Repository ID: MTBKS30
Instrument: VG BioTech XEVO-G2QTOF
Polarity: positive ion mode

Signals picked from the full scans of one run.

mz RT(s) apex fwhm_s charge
254.162 740 1.6e2 4 -
721.494 740 1.4e2 3 -
527.230 740 1.3e2 8 -
135.083 741 1.8e2 4 -
331.151 741 1.7e2 24 -
198.149 741 1.2e2 11 -
277.106 741 2.1e2 9 -
321.140 741 1.8e2 9 -
527.239 741 1.4e2 9 -
202.182 742 3.1e2 4 -
353.210 742 2.9e2 2 -
236.140 742 2.0e2 5 -
809.533 742 1.9e2 9 -
170.097 742 1.7e2 6 -
251.181 742 1.7e2 6 -
326.379 742 1.6e2 8 -
338.344 742 1.5e2 5 -
705.491 742 1.1e2 9 -
351.197 742 3.1e2 11 -
347.184 742 2.4e2 8 -
207.157 742 2.2e2 10 -
129.066 742 2.2e2 8 -
428.995 742 1.6e2 4 -
337.211 742 1.4e2 8 -
731.143 742 1.3e2 12 -
231.104 743 1.5e2 5 -
184.984 743 1.4e2 11 -
853.566 743 1.3e2 8 -
393.150 743 1.3e2 5 -
187.127 744 1.9e2 7 -
102.074 744 1.9e2 13 -
385.200 744 1.6e2 7 -
526.229 744 2.5e2 5 -
242.282 744 2.5e2 5 -
399.195 744 1.7e2 4 -
633.433 744 1.6e2 5 -
206.888 744 1.3e2 6 -
192.968 744 1.2e2 8 -
202.178 746 3.6e2 8 -
234.960 746 3.4e2 20 -
191.959 746 2.0e2 8 -
337.205 746 1.8e2 5 -
366.378 747 3.4e2 5 -
429.242 747 1.5e2 9 -
136.020 748 2.4e2 7 -
365.177 748 2.4e2 11 -
537.180 748 1.9e2 6 -
381.174 748 1.8e2 10 -
143.123 748 1.4e2 12 -
233.075 748 2.4e2 13 -
279.094 748 1.8e2 7 -
351.193 749 3.6e2 18 -
369.202 749 1.7e2 7 -
381.167 749 1.7e2 27 -
537.156 749 1.5e2 11 -
125.084 749 1.3e2 3 -
413.184 749 1.3e2 6 -
240.161 750 2.4e2 11 -
170.092 750 1.6e2 3 -
706.138 750 1.4e2 5 -
560.086 750 2.1e2 5 -
565.148 750 1.4e2 8 -
290.147 750 1.2e2 12 -
340.355 751 2.2e2 6 -
136.024 751 1.9e2 7 -
198.145 751 1.7e2 6 -
284.333 751 1.6e2 7 -
116.108 751 1.5e2 6 -
103.955 751 1.5e2 21 -
178.951 751 1.2e2 20 -
363.152 752 1.9e2 8 -
142.100 752 1.5e2 5 -
349.182 753 4.2e2 14 -
354.415 753 4.0e2 3 -
255.156 753 1.4e2 6 -
235.136 753 1.2e2 9 -
275.988 753 1.1e2 13 -
240.156 755 3.2e2 4 -
207.160 755 3.1e2 4 -
242.288 755 2.8e2 4 -
191.960 755 1.9e2 5 -
707.132 755 1.3e2 12 -
277.106 755 1.2e2 6 -
182.191 755 3.2e2 7 -
146.985 755 2.4e2 10 -
187.125 755 2.2e2 11 -
231.099 756 3.8e2 14 -
242.283 756 1.5e2 6 -
155.151 756 1.3e2 6 -
226.177 756 2.9e2 9 -
611.361 756 1.4e2 5 -
236.141 757 3.5e2 6 -
226.183 757 2.8e2 11 -
235.184 757 1.8e2 5 -
431.004 757 1.6e2 6 -
403.114 757 1.5e2 9 -
290.143 757 1.5e2 10 -
391.292 757 1.4e2 4 -
115.087 757 1.3e2 7 -
677.461 757 1.3e2 9 -
246.118 757 1.3e2 4 -
240.152 759 3.0e2 7 -
429.239 759 2.3e2 6 -
122.923 759 1.8e2 17 -
338.343 759 1.4e2 8 -
212.122 759 1.2e2 7 -
347.174 759 1.1e2 8 -
103.131 759 2.0e2 5 -
111.091 759 2.0e2 6 -
289.151 759 1.8e2 5 -
139.914 760 2.5e2 5 -
187.128 760 1.5e2 10 -
111.095 760 1.3e2 5 -
200.160 760 1.2e2 5 -
279.094 761 2.8e2 4 -
233.083 761 2.6e2 6 -
336.205 761 1.5e2 5 -
379.152 762 1.5e2 8 -
413.161 762 1.4e2 5 -
187.122 762 1.2e2 10 -
171.151 763 4.0e2 6 -
365.174 763 2.8e2 9 -
143.123 763 1.4e2 6 -
369.207 764 1.8e2 7 -
321.125 764 1.6e2 3 -
124.088 765 4.2e2 9 -
143.126 765 3.8e2 11 -
349.180 765 2.7e2 7 -
233.076 765 2.6e2 2 -
135.080 767 3.0e2 6 -
99.511 768 4.1e2 4 -
109.522 768 3.8e2 4 -
91.007 768 3.3e2 5 -
284.908 768 3.0e2 6 -
180.004 768 2.3e2 4 -
137.963 770 2.9e2 7 -
153.960 770 2.4e2 5 -
153.993 770 2.1e2 5 -
196.993 770 1.9e2 5 -
354.932 770 1.6e2 8 -
190.953 770 1.3e2 6 -
158.985 771 3.6e2 7 -
102.012 771 2.6e2 5 -
179.992 771 2.2e2 6 -
108.021 771 1.6e2 5 -
149.987 771 4.3e2 7 -
169.001 771 1.5e2 3 -
252.462 771 1.4e2 3 -
140.951 772 3.7e2 3 -
166.986 772 2.1e2 3 -
125.961 772 2.0e2 3 -
341.898 772 1.4e2 3 -
183.967 772 1.3e2 5 -
125.964 773 3.0e2 6 -
108.960 773 2.0e2 3 -
171.991 773 1.6e2 5 -
170.966 773 1.4e2 5 -
127.969 773 1.8e2 4 -
113.963 773 1.8e2 4 -
200.969 773 1.6e2 2 -
155.970 773 1.4e2 6 -
131.925 773 1.2e2 2 -
186.985 774 1.9e2 3 -
258.912 774 2.7e2 1 -
243.885 774 1.7e2 7 -
199.975 775 2.5e2 1 -
356.833 775 1.5e2 2 -
280.918 775 1.2e2 2 -
160.983 775 3.2e2 1 2
249.912 775 3.0e2 3 -
258.879 775 2.0e2 2 -
356.846 775 1.4e2 3 -
242.885 775 1.7e2 13 -
188.955 775 1.6e2 5 -
167.997 775 4.4e2 7 -
229.933 775 3.4e2 2 -
353.834 775 2.4e2 2 -
91.502 775 1.6e2 2 -
257.914 775 1.5e2 2 -
250.914 775 1.3e2 2 -
153.010 775 1.2e2 1 -
168.000 776 4.3e2 2 -
213.887 776 1.8e2 1 -
149.932 776 1.8e2 7 -
108.963 776 1.7e2 6 -
166.983 776 1.4e2 2 -
190.958 776 1.4e2 2 -
214.893 776 1.2e2 2 -
124.957 776 1.1e2 7 -
91.505 776 2.4e2 3 -
313.814 776 1.8e2 3 -
186.974 776 1.6e2 2 -
229.941 776 1.2e2 2 -
149.929 776 1.1e2 2 -
102.014 776 3.8e2 6 -
140.952 776 2.2e2 6 -
156.992 777 2.2e2 7 -
239.889 777 1.5e2 4 -
178.993 777 2.1e2 4 -
166.987 777 2.0e2 6 -
